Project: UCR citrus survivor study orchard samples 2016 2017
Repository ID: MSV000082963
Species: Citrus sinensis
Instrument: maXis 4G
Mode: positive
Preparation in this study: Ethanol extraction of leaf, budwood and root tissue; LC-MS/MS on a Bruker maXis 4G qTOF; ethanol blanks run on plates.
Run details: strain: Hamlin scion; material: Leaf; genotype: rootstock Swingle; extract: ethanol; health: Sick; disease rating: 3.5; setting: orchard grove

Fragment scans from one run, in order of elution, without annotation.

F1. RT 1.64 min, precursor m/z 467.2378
127.0407 5
145.0530 5
147.0408 5
152.0749 4
160.0739 19
177.0572 11
179.0922 3
245.0804 3
251.1038 4
305.0292 4
351.0346 4
425.0354 6
443.0446 10
467.2376 100

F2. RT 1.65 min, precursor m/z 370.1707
105.0343 13
117.0412 13
135.1188 12
145.0276 29
147.0421 26
149.0653 19
153.1327 16
165.0491 12
177.0547 100
247.0926 12
321.0173 14
327.1526 34
330.1230 14
368.1453 21

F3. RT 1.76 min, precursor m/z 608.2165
122.0259 18
311.0538 20
341.0638 57
353.0664 27
365.0648 25
371.0798 23
395.0732 37
437.0919 23
438.0890 18
455.0959 26
473.1112 28
546.2170 17
593.1481 52
608.2139 100

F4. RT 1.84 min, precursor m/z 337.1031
95.0118 7
98.0661 6
154.0825 6
175.0307 6
176.0703 51
177.0753 11
178.9975 6
182.0865 6
205.0458 6
243.0724 7
287.9691 6
327.6520 6
335.0613 8
337.1043 100

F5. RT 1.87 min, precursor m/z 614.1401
325.0686 37
355.0852 22
379.0780 24
399.0354 25
429.0510 29
441.0494 36
459.0658 31
471.0659 24
475.1240 21
531.0783 24
577.1575 29
595.1659 43
599.1389 78
614.1390 100

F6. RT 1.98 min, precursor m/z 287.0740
84.9611 15
145.0914 15
146.0207 12
161.0536 16
194.0669 16
206.0454 11
207.0659 33
208.0680 17
271.0550 11
274.0420 11
276.1057 13
279.0971 17
281.0736 12
287.0746 100

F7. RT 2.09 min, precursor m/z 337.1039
85.0652 5
145.0302 9
147.0309 6
149.0969 9
158.9959 6
177.0484 10
225.0280 6
231.1177 6
294.9207 6
311.8261 8
312.9273 11
323.0555 6
328.1116 7
337.1045 100

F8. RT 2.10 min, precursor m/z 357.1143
177.1088 14
191.0707 12
197.0470 16
223.0316 14
232.0594 12
235.1350 14
289.0549 28
301.0662 13
313.0905 12
316.9787 13
329.0647 12
338.0626 14
355.1788 12
357.1149 100

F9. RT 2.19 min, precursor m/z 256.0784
147.1153 21
158.9999 17
177.0072 23
189.1261 15
191.0242 21
205.0471 17
207.1378 100
208.1354 10
219.0173 31
219.0535 10
227.0735 10
244.0714 12
244.9951 24
256.0752 24

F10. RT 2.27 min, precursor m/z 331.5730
97.0283 11
115.0374 16
130.0468 15
149.0620 34
152.9603 15
187.0010 11
206.0898 13
211.0355 11
246.0618 11
288.9276 12
302.9286 12
313.0714 27
319.0466 100
320.0655 37

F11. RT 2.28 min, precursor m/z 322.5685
98.9740 11
115.0366 26
133.0495 13
161.0068 10
169.0313 9
246.0455 19
254.0421 24
295.0597 9
297.0815 10
302.0530 12
310.1248 10
311.0594 38
313.0679 39
320.0665 100

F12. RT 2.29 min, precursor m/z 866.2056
313.0697 35
369.0267 10
387.0505 19
405.0467 18
415.1039 10
416.1194 11
429.0472 12
433.1111 44
565.1562 100
566.1611 41
567.1578 19
621.0635 14
681.0924 14
795.1104 11

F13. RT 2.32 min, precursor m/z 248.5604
143.0022 9
151.0396 100
161.0105 8
177.0079 9
179.0253 11
183.0315 7
185.0137 10
205.0836 12
221.0313 9
227.0947 8
237.0517 25
239.0464 6
239.0650 8
246.0565 7

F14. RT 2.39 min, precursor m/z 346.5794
109.1001 8
137.0266 9
161.0034 8
203.0365 12
206.0421 9
216.9574 9
219.0164 13
237.0311 11
287.0531 100
319.0674 9
326.0687 24
333.0525 9
334.0665 15
335.0750 15

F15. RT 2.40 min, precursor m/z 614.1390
129.0557 7
153.0178 10
177.0539 7
287.0562 100
288.0587 15
303.0549 9
303.0850 30
331.1035 10
361.0219 15
379.0319 20
449.1106 34
465.1395 10
595.1628 10
611.2034 9

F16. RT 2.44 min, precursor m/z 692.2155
207.0614 19
335.0953 9
346.1129 9
354.0577 10
394.1247 10
405.1641 8
409.0981 10
418.1287 10
440.1336 19
441.1384 12
464.1334 19
542.1640 23
561.1786 9
692.2167 100

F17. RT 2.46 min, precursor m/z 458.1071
109.0336 10
129.0520 13
159.0038 9
177.0577 15
215.0273 16
219.1422 11
241.0672 100
241.1065 10
287.0670 9
306.0174 9
309.0352 11
342.9880 12
357.0565 10
449.0989 14

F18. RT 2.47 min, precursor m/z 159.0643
97.0080 7
98.9753 11
99.0413 9
106.9900 8
116.9732 6
116.9865 8
117.0576 11
125.0010 40
129.0444 8
131.0829 7
134.9784 8
135.1384 6
147.1791 11
159.0624 100

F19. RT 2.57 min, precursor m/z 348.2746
119.0849 21
146.1019 15
147.0419 18
184.0366 16
189.0078 15
287.1283 17
294.2448 15
312.2519 16
313.1096 19
327.0610 14
328.0706 18
330.2645 22
346.2441 26
348.2704 100

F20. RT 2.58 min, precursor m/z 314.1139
83.1113 13
85.0273 20
105.0330 12
135.0469 22
138.0574 12
145.1026 21
149.0589 100
187.0681 13
236.0860 25
244.0700 15
263.0899 21
273.0635 19
273.1254 16
278.9308 12

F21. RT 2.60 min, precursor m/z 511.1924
145.0495 18
187.1093 18
247.0992 17
251.0663 27
264.1239 27
268.0787 15
281.0811 24
282.0786 22
325.1330 25
348.1073 17
415.1765 22
487.2528 18
493.1896 17
511.1851 100

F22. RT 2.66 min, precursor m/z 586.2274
147.0669 4
175.0360 17
175.1178 4
177.0565 13
207.0661 29
218.1170 51
234.0309 5
273.0689 5
317.1418 5
380.1695 64
381.1705 18
409.0739 9
421.1346 5
586.2282 100

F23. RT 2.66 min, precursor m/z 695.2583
243.0543 14
281.1030 30
299.1162 100
300.1192 14
317.1252 46
341.1308 12
367.1066 19
385.1162 29
471.1175 31
472.1242 12
489.1251 14
505.2463 45
523.2599 16
695.2563 46

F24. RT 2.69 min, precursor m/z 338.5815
123.9585 11
181.0180 13
189.0439 12
200.9815 11
271.0055 15
271.0630 100
271.1420 18
272.0599 21
287.0812 12
309.0584 11
318.0648 20
328.0707 12
329.1390 17
330.0619 11

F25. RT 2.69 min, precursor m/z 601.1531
120.0796 5
177.0547 7
271.0597 52
272.0604 11
301.1378 4
331.1006 7
345.0267 9
363.0432 6
433.1140 17
576.1628 5
580.1768 6
598.1506 5
598.6495 9
601.1522 100

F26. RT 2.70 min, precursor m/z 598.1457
177.0501 32
271.0575 100
287.0523 34
301.0730 28
303.0857 63
304.0283 24
331.1047 40
337.1043 60
345.0302 35
363.0233 37
433.1124 90
580.1699 23
595.1633 34
598.1465 31

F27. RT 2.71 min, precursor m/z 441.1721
127.0420 4
129.0938 4
152.8271 5
178.0437 7
287.0401 6
289.0551 22
290.0632 5
347.0676 6
388.3289 4
397.1772 9
414.1247 4
423.1526 5
439.2285 7
441.1728 100

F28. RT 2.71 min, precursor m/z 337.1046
133.0902 7
187.0800 8
246.0042 6
251.0924 6
255.0657 6
294.0889 6
296.0488 6
313.0641 7
316.7231 7
319.1525 7
326.1401 10
330.1160 6
335.2097 9
337.1023 100

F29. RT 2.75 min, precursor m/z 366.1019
85.0275 8
153.0183 41
177.0546 25
203.0218 10
219.0155 13
237.0252 14
301.0706 10
303.0868 47
304.0891 10
325.0752 63
333.0725 9
334.0816 70
343.0869 100
344.0886 11

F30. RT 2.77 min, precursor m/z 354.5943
85.0278 12
129.0540 18
153.0188 32
154.0176 11
177.0528 10
219.0193 17
261.0506 15
291.0412 13
303.0894 27
325.0754 84
334.0833 79
336.0760 10
343.0892 100
344.0956 18

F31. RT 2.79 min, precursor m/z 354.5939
153.0190 22
177.0561 37
185.0131 13
203.0272 15
237.0334 12
274.0759 14
303.0866 91
304.0967 18
317.0343 12
325.0816 46
325.2132 17
334.0831 75
334.2976 12
343.0875 100

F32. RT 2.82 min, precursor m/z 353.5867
153.0145 18
161.0099 13
201.0064 19
219.0154 16
237.0185 18
288.9929 11
301.0702 100
302.0746 17
323.6929 12
325.0768 17
333.0469 14
333.0748 45
334.0811 20
342.0721 15

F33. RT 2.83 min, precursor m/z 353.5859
161.0195 7
188.0611 8
198.0578 8
203.0229 8
233.1199 8
257.0403 7
258.0533 10
269.0286 12
286.0475 18
291.0408 8
301.0714 100
302.0659 7
333.0727 22
349.0576 7

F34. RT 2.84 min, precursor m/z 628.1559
286.0448 15
301.0711 100
302.0713 20
303.0790 8
331.0973 7
339.0152 8
357.0310 8
359.2798 6
375.0393 26
393.0471 22
463.1199 10
609.1814 18
610.1763 6
628.1570 35

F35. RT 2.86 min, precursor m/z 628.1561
153.1221 33
169.1216 31
219.1020 40
301.0688 100
302.0678 35
303.0884 31
305.2491 57
306.2442 41
317.0643 33
323.2598 64
325.2716 27
341.2666 43
359.2798 49
609.1846 24

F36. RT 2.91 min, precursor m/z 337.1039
129.0746 11
176.0180 7
181.0018 7
184.9917 7
207.9926 7
219.0309 6
260.8988 8
276.9023 8
287.0479 9
294.9117 10
300.9529 6
316.0552 9
325.0651 10
337.1027 100

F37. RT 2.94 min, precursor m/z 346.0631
145.1095 17
158.0602 19
178.0159 23
199.0193 18
223.1284 26
229.0371 17
237.0322 27
243.0107 25
249.0076 17
297.0976 33
301.0392 23
324.0638 31
332.0521 76
346.0639 100

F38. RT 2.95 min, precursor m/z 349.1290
207.0454 10
207.0676 10
245.1087 27
246.1161 10
263.1392 8
278.9281 10
287.0245 8
293.0642 9
312.0875 8
313.0726 10
317.0569 8
340.1006 9
347.0709 16
349.1258 100

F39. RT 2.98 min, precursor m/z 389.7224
83.0850 8
178.1407 10
248.1040 8
251.0524 10
307.0929 10
340.2066 21
352.1018 9
354.7067 14
360.7537 9
367.0950 16
376.0756 17
381.7096 9
387.1931 13
389.7238 100

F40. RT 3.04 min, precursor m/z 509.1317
85.0291 14
147.0441 15
175.0358 18
191.0776 14
207.0630 100
281.0694 16
307.1285 39
359.0537 14
389.1672 15
395.0641 33
494.1755 77
495.1784 14
503.0862 16
509.1350 98

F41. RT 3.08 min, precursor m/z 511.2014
109.0226 20
119.0852 21
180.0788 22
193.1466 20
207.0656 24
238.0327 21
259.1077 19
324.1558 19
432.1774 20
434.1590 21
451.1637 31
490.5890 18
494.1780 100
495.1875 30

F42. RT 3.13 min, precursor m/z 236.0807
105.0733 11
121.1031 24
134.0588 11
135.0777 12
149.0963 100
150.0990 15
158.9939 12
161.0126 12
185.0110 30
202.0673 18
203.0232 56
219.0645 11
219.1774 16
221.0380 14

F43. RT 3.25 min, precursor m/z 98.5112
87.0030 100
90.9500 37
95.9940 21
96.0088 38

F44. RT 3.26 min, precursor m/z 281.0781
105.0323 38
174.1473 43
176.9976 43
186.1301 38
193.1416 39
200.9510 53
209.1264 41
210.0430 39
216.9156 39
220.1237 100
226.9293 35
239.1029 36
269.9373 45
281.0766 100

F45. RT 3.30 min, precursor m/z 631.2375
177.0527 66
207.0620 50
209.0623 30
348.2124 38
369.1165 40
370.1510 32
409.1125 100
410.1054 37
494.1556 34
508.1663 38
545.0950 33
585.1135 47
629.2269 78
629.3134 62

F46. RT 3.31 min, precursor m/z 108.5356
82.9972 33
86.0068 75
87.0022 100
96.0117 33

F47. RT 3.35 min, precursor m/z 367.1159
153.0184 25
191.0472 54
200.0537 32
207.0645 21
209.0581 21
263.0663 43
272.0735 59
285.0837 53
315.0924 100
316.1035 26
324.0669 25
357.0869 22
365.1351 60
367.1158 28

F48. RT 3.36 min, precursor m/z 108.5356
86.0057 100
87.0027 97
96.0070 100
99.0108 92

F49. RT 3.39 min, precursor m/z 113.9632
77.7100 15
90.9390 20
110.5112 25
113.9620 100

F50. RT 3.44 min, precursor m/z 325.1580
177.0058 70
183.0640 42
213.0591 32
239.0688 35
271.0944 42
285.1523 33
297.1175 45
298.1566 32
300.1420 36
301.1445 100
306.1394 38
307.1454 63
315.1455 52
316.6558 58

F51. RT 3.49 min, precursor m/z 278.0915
98.9727 27
133.0643 35
158.9976 18
161.1312 21
177.0105 15
185.0096 16
203.0238 32
205.0669 27
221.0306 16
226.0686 31
235.0726 100
236.9456 16
248.9370 17
263.0449 16

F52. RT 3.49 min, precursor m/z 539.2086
281.0679 6
307.0974 5
353.1153 5
435.1503 6
437.1333 5
438.1241 4
451.4869 7
453.1736 63
454.1733 12
498.4994 6
507.5009 16
537.2318 7
537.2745 6
539.2119 100

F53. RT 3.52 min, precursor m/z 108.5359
77.9943 53
80.9931 47
85.0638 77
85.9341 28
86.9351 79
87.0031 60
87.0493 70
93.0556 33
104.0337 100
104.9984 100

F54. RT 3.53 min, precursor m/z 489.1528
149.0594 6
149.0977 7
162.0572 9
177.0553 14
200.0652 6
203.1765 6
242.0805 100
243.0844 13
341.0367 6
428.8518 7
446.8557 6
464.8716 6
480.1487 28
489.1552 27

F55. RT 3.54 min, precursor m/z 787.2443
85.0270 27
167.0741 11
171.0599 9
207.0617 11
242.0787 11
279.0603 12
311.0910 100
312.0963 17
327.6628 12
355.0761 12
479.1306 63
480.1364 23
641.1901 10
784.2476 15

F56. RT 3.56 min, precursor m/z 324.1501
177.0072 45
191.0301 32
217.0482 24
239.0650 35
281.0818 51
285.1058 32
292.1464 39
299.0883 39
300.1415 81
306.1446 65
314.1355 33
315.1443 100
322.1429 33
324.1545 66

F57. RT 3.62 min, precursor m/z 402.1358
97.0283 13
105.0352 11
143.0026 12
205.0616 16
217.0609 11
219.0135 16
226.0623 23
235.0735 22
269.0851 100
278.0556 12
278.0913 36
289.0831 20
298.0891 72
350.1144 60

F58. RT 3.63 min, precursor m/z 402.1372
105.0336 17
179.0221 29
217.0638 22
235.0730 23
269.0862 100
271.0797 19
278.0905 51
298.0794 26
307.0937 26
316.0968 24
350.1033 48
365.0694 16
392.1562 26
402.1369 17

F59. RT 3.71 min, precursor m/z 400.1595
111.1177 18
117.0317 9
124.9952 9
134.0584 100
174.1258 10
258.1160 10
267.1521 12
296.1210 21
325.1895 9
345.1452 10
349.0572 17
355.0721 9
378.0504 13
398.1953 9

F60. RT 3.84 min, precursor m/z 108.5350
86.0047 42
87.0023 91
96.0085 100
103.9340 21
104.0012 44

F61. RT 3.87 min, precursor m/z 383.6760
235.1000 1
304.1324 1
313.1367 2
326.1300 1
335.1511 2
340.6571 1
360.6744 2
368.6690 5
369.6766 3
370.6837 1
374.6689 11
375.1748 2
379.0670 1
383.6762 100

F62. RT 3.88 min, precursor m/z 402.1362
99.0411 22
199.0690 22
219.0159 36
221.0425 29
226.0687 22
264.0598 21
278.0976 24
289.0898 21
298.0867 32
350.1082 100
353.1140 20
359.1158 46
376.6709 37
402.1389 26

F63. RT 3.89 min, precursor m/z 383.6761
218.0987 1
250.0903 1
272.1147 1
313.1451 1
354.6706 2
360.6718 2
368.6707 4
369.1707 2
369.6798 4
370.1778 1
374.6713 11
375.1742 6
375.6706 1
383.6761 100

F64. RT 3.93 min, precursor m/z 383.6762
109.0235 2
130.0658 3
159.9517 3
183.0656 3
208.0867 3
313.1433 3
326.1155 2
362.1312 3
368.6713 3
369.6774 4
374.6750 13
375.1783 7
376.6805 3
383.6765 100

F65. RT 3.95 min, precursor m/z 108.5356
87.0005 11
97.5126 7
98.5115 100
99.0573 3
105.0122 11

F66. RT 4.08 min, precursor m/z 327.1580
211.0644 12
229.0834 9
239.0687 21
241.0486 17
268.0707 14
271.0961 27
283.0593 14
285.0746 32
285.1161 22
296.0705 11
297.1103 17
299.0506 10
313.0656 13
327.1553 100

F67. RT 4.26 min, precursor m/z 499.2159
147.0811 5
201.9788 5
237.0890 5
303.0842 5
329.1754 5
353.1481 8
395.1664 9
398.6700 5
413.1769 100
414.1536 5
414.1869 8
461.4496 4
477.8318 6
499.2149 90

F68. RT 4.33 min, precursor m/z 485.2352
285.1371 3
295.1212 3
313.1358 6
341.1635 3
341.2028 3
381.1857 5
399.1976 85
400.2015 14
410.8504 4
485.2365 100

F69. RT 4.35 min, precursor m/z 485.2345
127.0360 3
267.1405 3
313.1305 3
339.1768 3
381.1944 7
399.1348 5
399.1993 76
400.2029 13
446.8690 3
482.2520 2
483.2505 3
485.2369 100

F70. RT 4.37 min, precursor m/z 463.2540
81.0683 12
83.0828 10
95.0838 10
161.1311 27
179.1451 23
197.1514 14
287.1682 14
305.1715 38
323.1841 39
329.8850 12
341.1922 100
342.1994 19
368.8800 10
428.8513 9

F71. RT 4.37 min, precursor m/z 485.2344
152.0714 9
312.1146 9
314.8456 12
343.0959 9
368.8793 10
374.9205 10
384.8558 9
391.8334 10
399.1997 85
400.2066 33
428.8427 10
446.8636 15
482.1732 15
485.2357 100

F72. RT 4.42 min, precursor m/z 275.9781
198.9526 12
201.9422 10
216.9652 17
230.9247 12
234.9518 100
236.9355 15
252.9607 32
253.0680 12
253.9380 17
254.9557 12
255.8245 13
259.9685 14
263.1522 11
267.9492 21

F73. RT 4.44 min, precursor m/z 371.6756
192.0752 2
216.0973 2
227.0628 2
257.1096 2
260.1302 2
327.1607 4
328.1479 2
336.1726 2
340.6567 3
349.6651 12
350.1672 4
360.0966 2
363.6775 3
371.6775 100

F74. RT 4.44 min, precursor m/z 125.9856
84.9585 100
85.0004 4
85.0367 4
85.0585 6
93.0189 10
102.9706 23
121.9912 9
125.9838 6

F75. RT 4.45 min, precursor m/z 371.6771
230.1133 4
290.1319 3
320.6817 3
327.1567 6
336.1581 3
340.6572 6
341.1559 4
349.6622 10
350.1610 3
354.1795 3
354.8862 4
360.0883 3
362.6730 4
371.6753 100

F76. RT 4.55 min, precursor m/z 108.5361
77.9966 37
86.9394 22
87.0031 78
90.8984 25
96.0093 100

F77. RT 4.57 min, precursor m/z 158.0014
97.0066 10
106.9903 41
108.9970 17
125.0027 35
127.9728 19
133.9797 100
142.9630 22
142.9857 37
143.9826 18
153.0148 20
158.0014 51

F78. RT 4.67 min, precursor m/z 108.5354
86.1589 9
89.5067 12
96.0089 12
97.5126 12
98.5120 100
107.0168 11

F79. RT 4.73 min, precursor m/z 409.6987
223.9289 6
247.1268 7
269.0769 7
269.1339 6
274.8847 9
286.0990 6
338.3671 7
359.0363 5
370.8802 9
374.6834 6
388.8849 16
391.7090 6
400.8781 7
409.6940 100

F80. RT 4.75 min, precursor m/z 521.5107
99.0403 16
265.0811 33
277.2166 25
363.0624 21
388.9129 17
461.8716 14
489.9000 15
498.5002 28
500.7983 16
507.4964 100
507.9893 18
516.5186 19
518.9998 14
519.9104 18

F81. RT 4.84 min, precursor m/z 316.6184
105.0340 8
149.0595 25
170.1132 7
172.0645 9
193.0895 9
224.0866 7
241.1086 7
268.0972 17
273.0935 11
282.0936 100
283.0827 9
284.8511 8
294.1081 13
305.1139 11

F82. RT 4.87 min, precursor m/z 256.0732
155.0626 67
162.0683 48
187.0731 48
189.0604 100
192.0142 48
194.0079 50
200.8243 58
205.0479 62
227.0673 52
229.0532 70
232.0481 50
234.9381 61
235.9420 67
237.0281 71

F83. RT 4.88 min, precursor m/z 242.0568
179.1186 34
185.0342 39
189.0532 100
197.1604 42
206.9158 32
212.0316 77
213.0184 33
215.1104 35
219.0415 42
220.0568 42
220.2217 32
222.0161 80
239.0130 35
240.0534 33

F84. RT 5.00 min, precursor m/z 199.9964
135.9640 12
146.0956 11
157.9584 8
158.0032 11
159.0061 21
160.9675 11
174.9762 23
176.9740 39
185.0382 21
192.9826 13
193.9855 11
194.9886 32
198.0733 12
199.9965 100

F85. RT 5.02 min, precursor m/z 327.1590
159.0501 7
176.9760 6
233.1171 6
239.0693 16
251.7458 7
254.1339 8
259.0952 9
270.0820 8
271.0922 13
285.1094 11
299.9176 7
317.0661 7
322.7232 6
327.1553 100

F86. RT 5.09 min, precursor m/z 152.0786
98.9842 27
99.9887 33
103.9959 31
111.0695 26
122.0745 19
128.0191 23
129.0643 100
130.0013 26
138.0667 40
141.0633 45
146.0276 41
150.0786 87
152.0784 32

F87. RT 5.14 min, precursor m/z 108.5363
86.5066 10
86.9855 6
87.1089 19
87.3159 7
88.7105 10
97.5266 8
98.5109 100
104.4951 12
106.5083 10

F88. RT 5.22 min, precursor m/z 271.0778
198.0434 16
204.0334 18
212.0190 20
217.0754 17
224.0356 21
233.0417 100
235.0482 25
241.0527 27
242.0239 28
242.0419 43
251.0396 33
252.0570 58
254.0471 23
254.2594 18

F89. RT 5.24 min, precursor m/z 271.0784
167.0198 16
203.0318 16
213.0251 52
218.0201 21
219.0457 20
228.2019 16
233.0373 60
242.0405 100
248.0678 24
251.0418 33
252.0487 46
257.0735 31
269.0862 24
271.0798 21

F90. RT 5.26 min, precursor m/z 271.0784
146.0007 44
155.0166 45
180.0114 42
189.0307 48
208.0301 42
210.2222 37
228.1341 39
229.9137 39
233.0348 99
234.0407 45
242.0422 57
251.0367 100
252.0572 42
262.9210 56

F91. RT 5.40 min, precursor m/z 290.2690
78.0559 12
115.0469 9
117.9964 10
134.9409 9
153.9944 9
205.0953 10
214.9231 13
222.9385 9
229.0866 10
230.9245 9
242.2485 44
251.0709 43
281.0758 10
290.2714 100
